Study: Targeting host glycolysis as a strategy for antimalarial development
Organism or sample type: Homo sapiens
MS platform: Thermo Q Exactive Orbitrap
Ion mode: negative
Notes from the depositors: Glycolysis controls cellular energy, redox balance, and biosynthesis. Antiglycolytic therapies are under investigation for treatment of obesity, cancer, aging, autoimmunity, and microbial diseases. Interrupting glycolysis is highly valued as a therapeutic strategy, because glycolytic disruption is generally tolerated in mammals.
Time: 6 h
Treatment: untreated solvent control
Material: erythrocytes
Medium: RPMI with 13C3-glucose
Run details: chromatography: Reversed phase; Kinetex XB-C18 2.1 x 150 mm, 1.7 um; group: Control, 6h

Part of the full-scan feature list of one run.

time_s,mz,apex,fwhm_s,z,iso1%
5,68.012,1.3e6,3,-,-
6,60.016,1.1e6,3,-,-
8,68.012,1.4e6,16,-,-
8,75.007,7.5e5,18,-,-
9,83.023,1.2e6,8,-,-
9,85.003,7.8e5,6,-,-
9,112.984,4.5e5,8,-,-
9,98.023,7.4e5,18,-,-
9,136.050,9.6e4,6,-,-
11,74.023,2.5e5,12,-,-
12,83.023,1.1e6,2,-,-
12,60.018,2.2e4,10,-,-
15,112.984,4.3e5,9,-,-
15,200.173,9.7e3,35,-,-
16,61.019,1.4e4,14,-,-
18,74.023,2.5e5,6,-,-
18,83.023,1.2e6,6,-,-
22,136.050,9.5e4,10,-,-
22,60.018,2.4e4,3,-,-
23,112.984,3.8e5,5,-,-
24,74.023,2.3e5,7,-,-
25,60.016,1.5e6,21,1,1
25,170.027,1.1e4,3,-,-
26,188.971,8.8e3,27,-,-
29,68.012,1.5e6,10,-,-
29,91.930,9.3e3,48,-,-
30,83.023,1.3e6,10,-,-
30,85.003,8.9e5,11,-,-
30,75.007,8.1e5,8,-,-
30,98.023,7.6e5,22,-,-
30,65.997,3.1e5,37,-,-
30,74.023,2.4e5,5,-,-
30,106.039,2.1e5,46,-,-
30,91.028,1.1e5,15,-,-
30,152.045,6.3e4,36,-,-
30,237.973,1.1e4,10,-,-
30,228.204,1.0e4,26,-,-
30,162.066,9.6e3,51,-,-
31,60.016,1.2e6,3,-,-
33,112.984,4.5e5,9,-,-
33,136.050,8.7e4,6,-,-
33,147.029,1.0e4,25,-,-
34,60.018,2.5e4,5,-,-
36,83.023,1.0e6,3,-,-
36,74.023,2.3e5,3,-,-
37,237.973,9.5e3,15,-,-
37,85.003,7.6e5,6,-,-
37,270.942,1.0e4,59,-,-
38,83.023,1.1e6,5,-,-
38,136.050,8.8e4,6,-,-
38,198.051,9.0e3,43,-,-
39,61.019,1.8e4,9,-,-
42,60.016,1.4e6,9,-,-
42,68.012,1.3e6,2,-,-
42,75.007,7.3e5,2,-,-
42,89.023,5.6e5,44,-,-
43,85.003,7.6e5,5,-,-
44,203.082,1.3e5,21,1,11
44,136.050,9.6e4,4,-,-
45,68.013,1.2e6,3,-,-
45,60.016,1.5e6,3,-,-
45,75.007,7.5e5,6,-,-
45,97.039,1.4e5,26,-,-
49,239.103,9.6e3,20,-,-
49,237.974,1.0e4,6,-,-
51,68.013,1.3e6,5,-,-
52,83.023,1.2e6,3,-,-
53,68.012,1.4e6,5,-,-
53,60.016,1.4e6,6,1,1
53,98.023,6.7e5,10,-,-
54,68.013,1.3e6,6,-,-
54,83.021,9.9e3,12,-,-
55,98.023,6.7e5,13,-,-
55,73.028,1.2e5,26,-,-
56,60.016,1.3e6,3,-,-
57,162.102,1.0e4,16,-,-
59,68.012,1.4e6,5,-,-
59,83.023,1.2e6,7,-,-
59,75.007,7.4e5,9,-,-
59,74.023,2.3e5,6,-,-
59,106.039,1.8e5,4,-,-
59,91.028,9.5e4,21,-,-
60,60.016,1.4e6,3,-,-
62,68.012,1.4e6,8,-,-
65,75.007,7.3e5,8,-,-
65,136.890,7.3e5,2,-,-
65,305.570,1.8e4,3,-,-
66,134.893,7.2e6,4,-,-
66,197.807,1.2e6,3,-,-
66,195.810,9.1e5,3,-,-
66,199.804,5.5e5,3,-,-
66,132.899,3.8e5,4,-,-
66,137.890,2.7e5,4,-,-
66,201.801,1.2e5,2,-,-
66,611.144,9.0e4,3,1,23
66,211.928,6.9e4,2,-,-
66,354.061,6.8e4,4,-,-
66,425.080,6.4e4,3,-,-
66,210.930,4.4e4,2,-,-
66,60.018,3.8e4,5,-,-
66,338.066,2.9e4,3,-,-
67,146.044,4.5e6,3,1,6
67,132.029,4.1e6,3,1,5
67,195.050,3.8e6,3,1,7
67,163.839,1.0e6,3,-,-
67,165.836,9.9e5,3,-,-
67,92.926,9.8e5,3,-,-
67,135.893,8.0e5,4,-,-
67,94.923,6.2e5,3,-,-
67,162.841,5.7e5,3,-,-
67,191.055,5.1e5,3,-,-
67,164.838,4.8e5,3,-,-
67,160.841,3.9e5,3,-,-
67,162.838,3.6e5,3,-,-
67,165.039,3.6e5,3,-,-
67,167.833,3.4e5,3,-,-
67,259.022,2.0e5,3,-,-
67,133.013,1.9e5,3,-,-
67,211.000,1.6e5,3,-,-
67,213.007,1.6e5,3,-,-
67,318.076,1.3e5,3,-,-
67,147.028,1.3e5,2,-,-
67,102.054,1.2e5,4,-,-
67,203.066,1.1e5,3,-,-
67,115.002,1.0e5,5,-,-
67,262.032,1.0e5,2,-,-
67,250.093,7.7e4,2,-,-
67,261.038,6.4e4,2,-,-
67,272.088,5.2e4,2,-,-
67,171.040,4.7e4,3,-,-
67,260.088,4.4e4,3,-,-
67,247.093,4.3e4,2,-,-
67,217.082,4.3e4,2,-,-
67,505.987,3.9e4,2,-,-
67,96.968,2.6e6,6,-,-
67,290.088,2.1e5,3,-,-
67,200.932,2.0e5,5,-,-
67,189.988,1.8e5,3,-,-
67,204.004,1.7e5,2,-,-
67,99.924,9.6e4,3,-,-
67,191.985,6.7e4,2,-,-
67,168.026,5.7e4,4,-,-
67,206.001,5.0e4,3,-,-
68,96.920,1.5e6,3,-,-
68,150.885,8.5e5,3,-,-
68,152.882,8.3e5,3,-,-
68,302.746,6.9e5,2,-,-
68,131.045,5.2e5,9,-,-
68,104.034,3.6e5,5,-,-
68,154.927,2.5e5,3,-,-
69,94.923,6.4e6,3,-,-
69,108.900,4.0e6,3,-,-
69,110.897,2.6e6,3,-,-
69,146.982,1.6e6,3,-,-
69,148.979,5.3e5,3,-,-
69,112.894,4.1e5,3,-,-
69,316.722,3.9e5,4,-,-
69,203.020,3.9e5,3,-,-
69,149.992,3.2e5,3,-,-
69,161.993,1.1e5,4,-,-
69,205.017,1.1e5,5,-,-
69,189.004,8.4e4,3,-,-
69,89.023,2.4e7,4,1,6
69,116.971,5.6e6,3,1,2
69,102.955,3.2e6,3,-,-
69,112.984,1.4e6,4,-,-
69,118.929,1.3e6,3,-,-
69,157.010,1.0e6,3,-,-
69,104.952,1.0e6,3,-,-
69,201.037,6.2e5,3,-,-
69,120.926,4.1e5,3,-,-
69,162.956,4.0e5,3,-,-
69,128.958,3.7e5,3,-,-
69,204.047,2.3e5,3,-,-
69,282.937,2.1e5,3,-,-
69,213.048,2.1e5,3,-,-
69,160.021,2.1e5,3,-,-
69,272.908,1.8e5,3,-,-
69,184.959,1.7e5,3,-,-
69,172.985,1.6e5,3,-,-
69,356.869,1.6e5,2,-,-
69,218.994,1.6e5,3,-,-
69,290.879,1.5e5,3,-,-
69,274.866,1.4e5,3,-,-
69,348.837,1.4e5,2,-,-
69,258.892,1.4e5,2,-,-
69,164.953,1.4e5,3,-,-
69,264.837,1.3e5,3,-,-
69,266.834,1.2e5,8,-,-
69,250.860,1.2e5,4,-,-
69,276.863,1.2e5,3,-,-
69,372.882,1.2e5,3,-,-
69,346.840,1.2e5,3,-,-
69,358.866,1.1e5,4,-,-
69,274.905,1.1e5,3,-,-
69,372.843,1.1e5,3,-,-
69,260.889,1.1e5,4,-,-
69,282.808,1.0e5,3,-,-
69,364.811,9.8e4,3,-,-
69,194.988,9.0e4,3,-,-
